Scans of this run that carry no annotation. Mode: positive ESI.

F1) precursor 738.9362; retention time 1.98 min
top [50-100%]	480.3065
high [15-50%]	282.2758 339.2870 462.2954 485.2581 544.3260 738.9252 738.9461
mid [4-15%]	265.2611 300.2801 439.3239 457.2003 457.2127 522.3496 544.3470 545.3317 545.3408 611.2075

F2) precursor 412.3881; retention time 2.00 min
top [50-100%]	59.0627 412.3896
high [15-50%]	100.1134 217.0164 218.0214
mid [4-15%]	85.0287 232.9867 293.0045 308.3176 352.3221 353.2766
low [0-4%]	148.8904 161.1350 228.1914 242.2182 352.0318 352.0517 395.3896

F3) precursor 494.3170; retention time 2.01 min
top [50-100%]	195.0357
high [15-50%]	494.3197
mid [4-15%]	116.9678 282.2774
low [0-4%]	300.2874

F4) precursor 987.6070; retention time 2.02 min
top [50-100%]	480.3071 987.6013
high [15-50%]	367.2855 508.3006
mid [4-15%]	339.2926 427.0073 462.3020 707.2508
low [0-4%]	419.2491 427.0256

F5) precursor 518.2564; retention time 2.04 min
top [50-100%]	457.1998 459.2477 518.2606
high [15-50%]	195.0354 475.2197
mid [4-15%]	104.1075 116.9693 146.9814 192.9547 313.2777 398.2578 516.6505
low [0-4%]	266.2930 321.2073

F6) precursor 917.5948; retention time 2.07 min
top [50-100%]	480.3066 917.5937
high [15-50%]	339.2896 438.2967
mid [4-15%]	462.2949

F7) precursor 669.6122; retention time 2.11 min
top [50-100%]	282.2802 300.2894 609.3264
high [15-50%]	669.6158
mid [4-15%]	252.2670 370.2750 549.3036
low [0-4%]	139.1220 264.2701 529.3269

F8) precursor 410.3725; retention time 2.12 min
top [50-100%]	59.0624 410.3756
high [15-50%]	149.0234
mid [4-15%]	393.2289
low [0-4%]	167.0310

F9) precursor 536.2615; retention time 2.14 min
top [50-100%]	415.1950 476.2451
high [15-50%]	184.0743 536.2656
mid [4-15%]	161.9600 265.2507 339.2846 357.3003 433.2068
low [0-4%]	195.0346 415.0367

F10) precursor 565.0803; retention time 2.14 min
top [50-100%]	371.0550
high [15-50%]	195.0357 329.0049
mid [4-15%]	268.9559 565.0872
low [0-4%]	116.9676 184.0721 310.9882 441.2028 503.2561 506.3654 507.4090

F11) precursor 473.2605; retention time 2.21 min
top [50-100%]	310.3143 473.2668
high [15-50%]	59.0635 195.0348 292.2989
mid [4-15%]	279.1142 295.1921
low [0-4%]	59.0779 146.9856 195.0628 353.2099

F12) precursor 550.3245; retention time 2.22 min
top [50-100%]	533.2784
high [15-50%]	119.0854
mid [4-15%]	120.0895 264.1302 398.2030 399.2049
low [0-4%]	133.0646 263.1291 413.1906

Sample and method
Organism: Mus musculus
Strain: BKS (C57BLKS/J)
Method: QTOF positive mode
Treatment: high-fat diet (54% kcal lard)
Time: 36 weeks of age
Genotype: db/+ heterozygote
Material: sciatic nerve
Data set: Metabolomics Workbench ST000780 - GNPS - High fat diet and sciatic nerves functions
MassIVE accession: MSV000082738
